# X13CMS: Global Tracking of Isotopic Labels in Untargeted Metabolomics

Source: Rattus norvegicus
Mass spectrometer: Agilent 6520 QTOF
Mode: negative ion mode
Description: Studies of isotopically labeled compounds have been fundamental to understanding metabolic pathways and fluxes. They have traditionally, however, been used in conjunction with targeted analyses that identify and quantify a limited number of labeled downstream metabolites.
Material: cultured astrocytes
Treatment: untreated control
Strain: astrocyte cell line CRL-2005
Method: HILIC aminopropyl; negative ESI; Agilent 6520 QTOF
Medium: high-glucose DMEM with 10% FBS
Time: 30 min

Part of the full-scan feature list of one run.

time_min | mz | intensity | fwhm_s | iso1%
11.09 | 460.147 | 6.4e3 | 71 | -
11.10 | 428.174 | 2.8e3 | 74 | -
11.13 | 396.097 | 5.2e3 | 69 | -
11.13 | 301.103 | 3.5e3 | 12 | -
11.13 | 211.069 | 2.5e3 | 8 | -
11.15 | 361.112 | 7.0e3 | 20 | -
11.15 | 217.038 | 6.8e3 | 10 | -
11.15 | 147.050 | 3.8e3 | 7 | -
11.15 | 289.106 | 2.5e3 | 22 | -
11.15 | 323.104 | 2.4e3 | 9 | -
11.16 | 114.028 | 2.3e3 | 8 | -
11.18 | 157.010 | 3.0e3 | 15 | -
11.21 | 315.095 | 8.5e3 | 47 | -
11.24 | 306.064 | 5.2e3 | 32 | -
11.24 | 532.135 | 3.6e3 | 31 | -
11.24 | 376.132 | 3.5e3 | 40 | -
11.27 | 288.098 | 3.8e3 | 15 | -
11.29 | 406.127 | 2.8e3 | 12 | -
11.30 | 92.034 | 6.5e3 | 212 | -
11.30 | 284.083 | 3.6e3 | 36 | -
11.30 | 350.147 | 2.3e3 | 53 | -
11.32 | 265.123 | 4.0e3 | 73 | -
11.34 | 245.095 | 2.3e3 | 17 | -
11.35 | 361.107 | 9.7e3 | 33 | -
11.35 | 261.046 | 2.7e3 | 11 | -
11.37 | 405.127 | 1.0e4 | 89 | -
11.37 | 587.173 | 5.4e3 | 32 | 41
11.37 | 300.083 | 2.5e3 | 13 | -
11.37 | 545.152 | 2.5e3 | 34 | -
11.38 | 244.033 | 1.2e4 | 83 | -
11.38 | 100.040 | 6.6e3 | 84 | -
11.40 | 311.119 | 3.9e3 | 17 | -
11.41 | 343.146 | 4.1e3 | 8 | -
11.43 | 355.065 | 8.7e3 | 62 | -
11.43 | 217.047 | 6.7e3 | 16 | -
11.45 | 320.160 | 8.6e3 | 58 | -
11.45 | 339.120 | 4.5e3 | 32 | -
11.48 | 445.131 | 4.3e3 | 51 | -
11.48 | 288.095 | 3.6e3 | 8 | -
11.48 | 881.293 | 2.6e3 | 35 | -
11.48 | 321.159 | 2.5e3 | 53 | -
11.49 | 385.149 | 7.1e3 | 78 | -
11.51 | 327.120 | 4.0e3 | 69 | -
11.52 | 375.119 | 6.8e3 | 68 | -
11.54 | 515.185 | 6.0e3 | 47 | 38
11.54 | 600.184 | 3.6e3 | 47 | -
11.56 | 157.007 | 3.3e3 | 11 | -
11.56 | 261.043 | 2.7e3 | 8 | -
11.56 | 142.065 | 2.5e3 | 58 | -
11.57 | 655.222 | 7.7e3 | 40 | 41
11.57 | 288.089 | 3.1e3 | 13 | -
11.57 | 368.158 | 2.9e3 | 52 | -
11.57 | 406.130 | 2.8e3 | 81 | -
11.59 | 91.055 | 5.5e3 | 64 | -
11.59 | 331.113 | 3.3e3 | 20 | -
11.59 | 303.122 | 2.6e3 | 21 | -
11.60 | 389.164 | 8.2e3 | 61 | -
11.60 | 341.117 | 2.3e3 | 21 | -
11.62 | 217.053 | 7.4e3 | 49 | -
11.62 | 451.134 | 4.5e3 | 61 | 39
11.65 | 131.036 | 8.0e3 | 21 | -
11.65 | 416.153 | 3.3e3 | 58 | -
11.65 | 376.127 | 2.8e3 | 12 | -
11.65 | 157.122 | 2.6e3 | 222 | -
11.66 | 808.273 | 2.7e3 | 35 | -
11.68 | 323.107 | 3.3e3 | 39 | -
11.70 | 205.087 | 7.1e3 | 56 | -
11.73 | 582.202 | 6.7e3 | 42 | -
11.73 | 131.060 | 6.1e3 | 9 | -
11.74 | 331.117 | 2.6e3 | 43 | -
11.76 | 382.161 | 3.9e3 | 60 | -
11.76 | 786.291 | 3.5e3 | 36 | 54
11.76 | 397.126 | 2.9e3 | 54 | -
11.76 | 527.166 | 2.9e3 | 56 | -
11.77 | 415.151 | 9.0e3 | 63 | -
11.77 | 236.089 | 3.7e3 | 60 | -
11.77 | 298.133 | 2.5e3 | 77 | -
11.79 | 303.126 | 2.4e3 | 6 | -
11.79 | 396.151 | 2.3e3 | 21 | -
11.81 | 442.162 | 3.1e3 | 144 | -
11.81 | 136.045 | 2.9e3 | 11 | -
11.81 | 583.205 | 2.6e3 | 44 | -
11.82 | 560.220 | 6.1e3 | 41 | 39
11.82 | 208.071 | 4.0e3 | 291 | -
11.82 | 157.005 | 3.0e3 | 14 | -
11.82 | 300.074 | 2.7e3 | 9 | -
11.84 | 261.047 | 2.3e3 | 15 | -
11.85 | 131.062 | 7.1e3 | 13 | -
11.88 | 269.126 | 3.4e3 | 19 | -
11.88 | 136.047 | 2.3e3 | 20 | -
11.90 | 418.138 | 7.4e3 | 48 | 35
11.91 | 355.072 | 3.5e3 | 8 | -
11.91 | 327.123 | 2.6e3 | 9 | -
11.93 | 202.109 | 4.1e3 | 68 | -
11.93 | 286.099 | 3.5e3 | 212 | -
11.93 | 363.100 | 3.2e3 | 60 | -
11.93 | 95.981 | 2.9e3 | 206 | -
11.96 | 253.216 | 2.3e3 | 96 | -
11.98 | 713.271 | 3.2e3 | 41 | 43
12.01 | 378.140 | 7.1e3 | 57 | 24
12.03 | 318.117 | 2.6e3 | 15 | -
12.04 | 147.064 | 9.0e3 | 55 | -
12.04 | 101.056 | 5.5e3 | 38 | -
12.06 | 76.971 | 9.6e3 | 242 | -
12.06 | 274.067 | 4.4e3 | 105 | -
12.07 | 404.136 | 5.4e3 | 52 | -
12.09 | 323.120 | 4.0e3 | 12 | -
12.10 | 214.055 | 3.2e3 | 119 | -
12.12 | 118.046 | 2.7e3 | 6 | -
12.16 | 177.031 | 5.3e3 | 62 | -
12.16 | 312.130 | 2.5e3 | 16 | -
12.18 | 236.084 | 3.0e3 | 22 | 23
12.20 | 323.127 | 5.0e3 | 31 | -
12.21 | 194.069 | 5.0e3 | 67 | -
12.23 | 178.070 | 4.8e3 | 105 | -
12.23 | 205.085 | 2.8e3 | 8 | -
12.24 | 211.065 | 3.5e3 | 222 | -
12.26 | 301.094 | 1.2e4 | 87 | -
12.26 | 227.200 | 3.2e3 | 201 | -
12.28 | 235.073 | 9.3e3 | 78 | -
12.28 | 260.988 | 4.0e3 | 17 | -
12.28 | 618.268 | 3.8e3 | 57 | -
12.29 | 465.219 | 7.2e3 | 60 | -
12.29 | 509.183 | 6.1e3 | 59 | -
12.29 | 238.092 | 3.2e3 | 143 | -
12.32 | 123.048 | 3.1e3 | 204 | -
12.34 | 217.046 | 3.6e3 | 9 | -
12.34 | 394.110 | 2.3e3 | 30 | -
12.35 | 269.122 | 5.9e3 | 73 | -
12.35 | 346.122 | 2.9e3 | 37 | -
12.35 | 640.251 | 2.9e3 | 63 | 38
12.37 | 271.086 | 6.5e3 | 356 | -
12.37 | 157.000 | 3.5e3 | 58 | -
12.38 | 244.032 | 3.8e3 | 8 | -
12.40 | 749.338 | 2.5e3 | 55 | 39
12.40 | 159.085 | 2.3e3 | 52 | -
12.42 | 299.086 | 5.2e3 | 67 | -
12.43 | 317.123 | 3.2e3 | 75 | -
12.51 | 263.045 | 3.0e3 | 10 | -
12.54 | 214.053 | 2.4e3 | 10 | -
12.56 | 340.113 | 7.7e3 | 51 | -
12.56 | 201.123 | 6.6e3 | 61 | -
12.56 | 381.184 | 3.2e3 | 71 | -
12.56 | 219.075 | 3.1e3 | 83 | -
12.56 | 226.064 | 2.4e3 | 14 | -
12.57 | 318.118 | 4.1e3 | 48 | -
12.57 | 257.041 | 2.4e3 | 25 | -
12.60 | 338.143 | 3.8e3 | 59 | -
12.67 | 350.099 | 3.3e3 | 5 | -
12.70 | 217.037 | 3.6e3 | 22 | -
12.71 | 152.042 | 1.0e4 | 81 | -
12.76 | 224.064 | 3.7e3 | 93 | -
12.76 | 117.018 | 2.4e3 | 86 | -
12.76 | 463.323 | 2.3e3 | 76 | -
12.78 | 262.132 | 3.4e3 | 75 | -
12.79 | 172.957 | 4.4e3 | 208 | -
12.79 | 272.087 | 2.4e3 | 100 | -
12.81 | 118.050 | 3.1e3 | 59 | -
12.81 | 257.040 | 2.5e3 | 7 | -
12.82 | 245.096 | 2.9e3 | 156 | -
12.88 | 177.038 | 3.4e3 | 53 | -
12.88 | 405.129 | 2.5e3 | 27 | -
12.88 | 241.215 | 2.3e3 | 207 | -
12.90 | 284.266 | 7.7e3 | 403 | -
12.92 | 422.236 | 6.8e3 | 39 | 26
12.92 | 435.293 | 2.9e3 | 92 | -
12.93 | 395.224 | 2.5e3 | 41 | -
12.95 | 99.008 | 6.3e3 | 92 | -
12.95 | 471.189 | 2.4e3 | 40 | -
12.98 | 284.114 | 8.2e3 | 75 | -
12.98 | 235.076 | 3.7e3 | 27 | -
12.98 | 253.215 | 2.4e3 | 164 | -
12.99 | 156.002 | 4.2e3 | 300 | -
13.01 | 312.131 | 5.2e3 | 84 | -
13.03 | 156.998 | 3.9e3 | 96 | -
13.04 | 373.242 | 2.5e3 | 45 | -
13.06 | 132.066 | 4.5e3 | 104 | -
13.06 | 281.090 | 2.7e3 | 12 | -
13.07 | 144.992 | 2.5e3 | 207 | -
13.09 | 305.094 | 4.8e3 | 68 | -
13.09 | 221.012 | 3.5e3 | 56 | -
13.09 | 68.997 | 2.6e3 | 145 | -
13.10 | 458.149 | 2.9e3 | 56 | 38
13.10 | 194.988 | 2.7e3 | 230 | -
13.12 | 676.317 | 6.8e3 | 55 | 36
13.12 | 190.052 | 2.5e3 | 34 | -
13.13 | 545.248 | 7.5e3 | 61 | -
13.13 | 125.021 | 5.3e3 | 70 | -
13.13 | 437.165 | 3.3e3 | 57 | -
13.13 | 282.115 | 2.7e3 | 61 | -
13.15 | 401.128 | 3.0e3 | 111 | -
13.15 | 785.404 | 2.6e3 | 52 | -
13.17 | 341.108 | 8.0e3 | 65 | -
13.17 | 513.202 | 7.2e3 | 64 | 31
13.17 | 698.299 | 5.9e3 | 53 | -
13.17 | 567.231 | 5.2e3 | 58 | 29
13.17 | 355.105 | 2.8e3 | 53 | -
13.17 | 485.158 | 2.8e3 | 59 | -
13.17 | 523.265 | 2.6e3 | 58 | -
13.18 | 392.199 | 8.2e3 | 69 | 23
